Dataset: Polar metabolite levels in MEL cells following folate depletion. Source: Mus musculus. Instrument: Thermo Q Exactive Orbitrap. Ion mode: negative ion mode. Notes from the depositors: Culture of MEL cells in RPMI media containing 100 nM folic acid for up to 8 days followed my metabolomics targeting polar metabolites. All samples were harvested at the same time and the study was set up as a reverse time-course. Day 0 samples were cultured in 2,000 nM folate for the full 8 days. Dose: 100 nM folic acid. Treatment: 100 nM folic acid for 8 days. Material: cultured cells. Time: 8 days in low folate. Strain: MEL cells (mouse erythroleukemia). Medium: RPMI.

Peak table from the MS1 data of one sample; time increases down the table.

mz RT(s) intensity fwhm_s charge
275.003 389 3.7e4 13 -
107.934 389 3.2e4 19 -
261.043 390 6.7e4 33 -
207.015 390 5.5e4 23 -
327.058 390 5.4e4 58 -
270.987 390 3.1e4 25 -
175.014 391 1.4e5 36 -
100.041 391 7.1e4 23 -
103.023 391 5.7e4 36 -
352.215 391 5.2e4 22 -
106.041 391 3.7e4 32 -
389.987 391 2.7e4 12 -
355.053 393 2.5e5 49 -
125.901 393 8.6e4 10 -
469.011 393 7.3e4 35 -
233.047 393 4.4e4 17 -
249.150 393 3.7e4 20 -
279.234 393 3.6e4 30 -
123.057 393 3.6e4 34 -
277.182 393 2.8e4 9 -
327.181 393 2.8e4 23 -
229.001 394 6.2e4 37 -
322.051 394 5.7e4 38 -
134.048 394 5.3e4 13 -
337.042 394 4.0e4 30 -
131.035 394 3.9e4 9 -
407.064 394 3.8e4 23 -
136.034 394 3.5e4 10 -
113.013 394 3.0e4 12 -
220.083 396 9.7e4 29 -
173.002 396 4.6e4 19 -
140.036 396 4.2e4 31 -
169.088 396 4.2e4 36 -
400.075 396 4.1e4 19 -
99.045 396 3.1e4 26 -
129.014 397 1.2e5 17 -
211.023 397 6.6e4 47 -
157.051 397 3.5e4 14 -
351.022 397 3.4e4 13 -
565.008 397 3.2e4 13 -
254.221 397 2.6e4 9 -
138.988 399 2.4e4 25 -
280.105 400 7.0e4 23 -
394.101 400 5.0e4 25 -
238.128 400 3.5e4 27 -
406.046 400 3.2e4 13 -
351.114 400 2.9e4 6 -
326.073 400 2.4e4 6 -
164.072 400 2.4e4 27 -
239.130 402 2.7e4 12 -
96.009 402 2.5e4 36 -
285.095 403 8.3e4 16 -
282.120 403 7.5e4 17 -
422.113 403 7.4e4 16 -
182.989 403 6.6e4 59 -
134.046 403 6.3e4 9 -
414.127 403 6.2e4 16 -
396.116 403 6.2e4 10 -
412.111 403 5.3e4 25 -
258.076 403 3.9e4 13 -
156.067 403 3.7e4 37 -
135.046 403 3.3e4 41 -
396.350 403 3.0e4 31 -
141.093 403 2.8e4 7 -
277.145 404 3.6e4 34 -
257.024 404 2.8e4 22 -
242.221 404 2.4e4 23 -
223.102 406 1.0e5 17 -
131.035 406 3.1e4 18 -
281.151 406 3.1e4 10 -
125.901 407 7.6e4 19 -
185.155 407 3.4e4 24 -
137.941 407 2.8e4 24 -
100.988 407 2.7e4 29 -
97.041 407 2.5e4 13 -
166.044 409 2.4e4 10 -
272.039 410 7.4e4 66 -
170.083 410 3.8e4 19 -
145.051 410 3.4e4 10 -
160.026 410 2.6e4 10 -
150.043 412 2.1e5 16 -
270.102 412 2.0e5 81 1
122.025 412 4.1e4 26 -
151.052 412 4.0e4 23 -
340.205 412 3.0e4 21 -
282.253 412 2.8e4 6 -
199.023 412 2.5e4 20 -
159.103 412 2.5e4 20 -
243.063 413 6.6e4 17 -
100.986 415 4.7e5 16 -
117.005 415 6.2e4 41 -
233.043 415 4.5e4 11 -
156.944 415 2.4e4 11 -
173.083 415 2.4e4 22 -
213.078 415 2.4e4 22 -
148.044 416 8.0e4 13 -
254.029 416 8.0e4 11 -
146.025 416 3.1e4 34 -
213.997 416 2.9e4 27 -
99.011 416 2.7e4 10 -
199.098 416 2.6e4 21 -
331.000 416 2.6e4 11 -
103.957 416 2.6e4 12 -
403.015 416 2.4e4 19 -
254.005 419 5.4e4 30 -
234.977 419 4.2e4 36 -
127.040 419 3.3e4 20 -
228.206 419 3.1e4 13 -
253.880 419 2.8e4 25 -
400.075 419 2.5e4 13 -
254.029 420 9.1e4 8 -
120.039 420 5.7e4 37 -
258.922 420 3.1e4 19 -
257.987 420 2.6e4 10 -
72.993 423 3.5e5 107 -
159.015 423 8.7e4 42 -
234.984 423 6.4e4 37 -
218.007 423 3.7e4 23 -
276.995 423 2.6e4 11 -
116.072 425 4.8e5 8 -
132.868 425 7.0e4 39 -
221.025 425 4.5e4 29 -
171.031 425 4.1e4 29 -
109.041 425 4.1e4 41 -
227.093 425 4.1e4 22 -
204.971 425 3.3e4 19 -
221.083 425 3.2e4 21 -
217.004 427 4.8e5 21 -
129.039 427 4.2e5 7 -
122.086 427 3.9e5 7 -
174.993 427 3.6e5 30 -
135.971 427 3.4e5 100 -
132.982 427 3.1e5 39 -
201.026 427 2.4e5 24 -
147.947 427 8.8e4 27 -
217.084 427 8.0e4 12 -
179.015 427 4.1e4 26 -
380.049 427 3.7e4 14 -
279.063 430 4.2e5 14 -
72.993 430 4.2e5 67 -
99.007 430 3.5e5 37 -
319.079 430 2.2e5 9 -
125.900 430 1.4e5 17 -
210.039 430 1.0e5 9 -
156.991 430 9.4e4 34 -
283.079 430 7.0e4 29 -
280.044 430 6.7e4 9 -
201.114 430 4.4e4 9 -
149.945 430 4.1e4 26 -
187.073 432 3.8e5 9 -
338.074 432 3.1e5 9 -
155.010 432 3.0e5 11 -
150.018 432 2.6e5 9 -
203.068 432 2.5e5 9 -
134.050 432 2.1e5 9 -
171.067 432 2.1e5 14 -
111.020 432 1.8e5 11 -
213.013 432 1.4e5 9 -
247.047 432 1.1e5 9 -
129.033 432 1.0e5 7 -
272.027 432 9.7e4 36 -
263.016 432 9.6e4 33 -
271.043 432 7.8e4 24 -
114.981 432 7.0e4 24 -
203.104 432 5.4e4 9 -
140.036 432 3.8e4 9 -
236.106 432 2.5e4 9 -
259.131 434 3.7e5 11 -
136.041 434 2.5e5 9 -
146.966 434 2.0e5 11 -
187.025 434 1.6e5 9 -
207.052 434 1.4e5 38 -
347.038 434 1.3e5 9 -
189.041 434 1.2e5 11 -
175.062 434 8.7e4 11 -
173.046 434 8.2e4 9 -
137.036 434 8.2e4 16 -
367.053 434 8.1e4 11 -
183.987 434 7.9e4 21 -
126.020 434 7.0e4 18 -
201.005 434 5.0e4 9 -
137.004 434 4.6e4 9 -
149.046 434 3.0e4 11 -
170.046 434 2.5e4 9 -
172.026 437 2.4e5 11 -
157.026 437 1.6e5 11 -
125.900 437 1.2e5 11 -
121.082 437 1.2e5 11 -
275.998 437 9.6e4 30 -
140.987 437 9.5e4 9 -
219.015 437 9.5e4 14 -
192.034 437 9.1e4 16 -
130.932 437 8.1e4 14 -
113.036 437 7.7e4 14 -
87.045 437 5.6e4 74 -
193.036 437 5.3e4 9 -
124.041 437 5.3e4 57 -
154.015 437 4.7e4 30 -
144.067 437 3.9e4 18 -
85.005 437 3.2e4 9 -
242.080 439 1.4e5 14 -
408.048 439 8.8e4 78 -
164.058 439 8.7e4 21 -
129.014 439 8.5e4 9 -
273.025 439 5.7e4 7 -
410.048 439 5.6e4 74 -
282.085 439 5.1e4 9 -
131.072 439 4.6e4 21 -
113.000 439 4.3e4 30 -
117.056 439 4.2e4 72 -
123.057 439 4.1e4 16 -
164.979 439 4.0e4 11 -
239.130 439 3.2e4 14 -
213.187 439 2.9e4 14 -
213.078 439 2.5e4 9 -
187.098 441 3.7e5 16 -
217.017 441 1.4e5 32 -
116.935 441 8.5e4 83 -
238.095 441 8.5e4 16 -
290.100 441 6.2e4 11 -
129.068 441 4.6e4 74 -
128.971 441 4.4e4 9 -
151.027 441 3.9e4 11 -
188.940 441 3.0e4 14 -
226.182 441 2.9e4 11 -
154.050 441 2.4e4 14 -
193.024 443 3.1e5 76 -
191.028 443 1.5e5 14 -
281.016 443 1.4e5 53 -
129.025 443 1.3e5 27 -
256.992 443 9.7e4 74 -
389.054 443 8.5e4 44 -
118.999 443 7.6e4 46 -
151.002 443 7.4e4 25 -
365.085 443 7.4e4 9 -
240.111 443 6.4e4 14 -
284.268 443 5.6e4 39 -
343.030 443 5.3e4 25 -
118.023 443 4.4e4 11 -
173.027 443 4.3e4 25 -
211.035 443 4.0e4 9 -
102.028 443 3.8e4 9 -
185.119 443 3.6e4 11 -
125.036 443 3.5e4 14 -
390.038 446 4.4e5 27 -
387.020 446 1.1e5 14 -
160.950 446 9.9e4 76 -
115.053 446 7.2e4 14 -
423.060 446 6.0e4 25 -
389.019 446 6.0e4 27 -
119.067 446 5.9e4 11 -
274.021 446 5.5e4 14 -
147.067 446 4.8e4 16 -
166.997 446 4.8e4 30 -
191.108 446 4.3e4 16 -
114.097 446 4.2e4 14 -
267.234 446 4.0e4 14 -
109.041 446 3.8e4 21 -
784.157 448 4.1e5 18 1
391.573 448 3.7e5 18 2
103.999 448 3.1e5 121 -
373.024 448 1.9e5 18 -
126.905 448 1.3e5 9 -
129.024 448 1.1e5 18 -
142.051 448 1.1e5 25 -
318.933 448 8.4e4 9 -
455.099 448 5.1e4 11 -
301.141 448 4.0e4 9 -
121.041 448 3.1e4 9 -
306.077 448 2.7e4 11 -
294.994 450 5.0e5 30 -
372.972 450 2.5e5 69 1
213.002 450 1.6e5 71 -
191.029 450 1.4e5 14 -
125.900 450 1.4e5 18 -
293.998 450 1.2e5 37 -
376.120 450 6.8e4 14 -
312.173 450 6.5e4 76 -
157.051 450 5.8e4 30 -
261.007 450 5.3e4 30 -
190.933 450 4.6e4 67 -
191.091 450 4.5e4 32 -
216.020 450 4.4e4 9 -
230.079 450 4.3e4 11 -
112.041 450 4.2e4 53 -
128.971 450 3.9e4 60 -
334.060 450 3.3e4 16 -
80.012 450 2.9e4 14 -
392.049 453 1.5e5 67 -
371.976 453 7.9e4 39 -
166.044 453 5.1e4 30 -
140.978 453 4.4e4 11 -
192.973 453 4.3e4 16 -
279.234 453 4.0e4 23 -
407.064 455 8.4e4 25 -
168.051 455 5.4e4 28 -
152.036 455 4.9e4 60 -
400.075 455 4.6e4 46 -
282.253 455 4.4e4 21 -
340.205 455 4.3e4 25 -
244.047 455 4.1e4 11 -
118.023 455 4.1e4 16 -
160.026 455 3.9e4 9 -
231.013 455 3.1e4 11 -
279.100 455 3.0e4 11 -
116.960 457 2.8e5 76 -
137.941 457 1.2e5 74 -
191.029 457 1.2e5 11 -
188.021 457 6.1e4 30 -
205.036 457 6.0e4 9 -
137.987 457 5.8e4 21 -
248.974 457 5.4e4 39 -
221.155 457 5.2e4 44 -
309.173 457 4.8e4 39 -
233.155 457 4.6e4 41 -
191.109 457 4.4e4 23 -
249.150 457 4.3e4 34 -
127.077 457 3.7e4 11 -
140.072 457 3.5e4 21 -
151.062 457 3.3e4 9 -
88.012 457 3.0e4 9 -
420.146 459 4.1e5 28 1
212.076 459 3.6e5 21 -
189.091 459 3.1e5 16 -
186.087 459 2.6e5 16 -
122.968 459 1.8e5 74 -
300.040 459 1.4e5 64 -
348.030 459 1.4e5 64 1
115.077 459 1.0e5 102 -
149.035 459 8.8e4 78 -
152.535 459 7.9e4 9 -
218.023 459 6.4e4 14 -
376.067 459 5.8e4 14 -
302.137 459 5.5e4 14 -
372.095 459 5.2e4 11 -
312.009 459 5.2e4 14 -
242.177 459 4.9e4 21 -
242.042 459 4.6e4 14 -
229.001 459 4.4e4 16 -
337.332 459 4.2e4 18 -
129.059 459 4.1e4 37 -
128.981 459 3.4e4 46 -
168.955 459 3.2e4 16 -
146.025 459 3.1e4 11 -
277.058 459 2.6e4 9 -
367.053 459 2.5e4 14 -
202.049 462 3.7e5 16 1
204.088 462 2.7e5 16 -
135.945 462 2.5e5 83 -
261.062 462 2.4e5 21 -
385.053 462 1.4e5 71 -
129.025 462 1.0e5 37 -
398.059 462 9.2e4 76 -
120.067 462 7.5e4 16 -
127.898 462 6.9e4 64 -
354.085 462 6.2e4 11 -
168.082 462 5.9e4 62 -
266.071 462 5.5e4 9 -
185.083 462 4.6e4 25 -
393.151 462 4.4e4 9 -
93.035 462 3.8e4 32 -
238.129 462 3.7e4 37 -
169.088 462 3.6e4 37 -
86.025 462 3.3e4 9 -
140.036 462 3.0e4 21 -
134.866 462 2.7e4 14 -
389.987 464 5.2e4 18 -
144.002 464 4.8e4 16 -
192.052 464 4.7e4 11 -
156.067 464 4.5e4 39 -
250.987 464 4.5e4 21 -
179.036 464 4.5e4 18 -
163.041 464 4.1e4 14 -
163.113 464 3.9e4 25 -
132.031 464 3.5e4 25 -
272.945 464 3.5e4 14 -
194.992 466 2.9e5 74 -
305.033 466 1.4e5 14 -
297.047 466 1.2e5 16 -
191.029 466 1.1e5 21 -
142.015 466 6.0e4 32 -
322.051 466 5.8e4 28 -
173.958 466 5.1e4 69 -
419.070 466 4.7e4 23 -
211.035 466 3.7e4 23 -
158.083 466 3.6e4 11 -
121.041 466 3.5e4 16 -
433.196 466 3.1e4 9 -
131.026 466 2.8e4 9 -
96.978 469 2.8e5 55 -
820.577 469 3.8e4 28 -
144.067 469 3.5e4 18 -
172.958 471 3.9e5 76 -
149.046 471 3.2e5 16 -
390.983 471 1.3e5 69 -
191.012 471 8.9e4 28 -
131.035 471 8.6e4 55 -
245.044 471 8.0e4 16 -
96.985 471 8.0e4 71 -
259.131 471 5.6e4 21 -
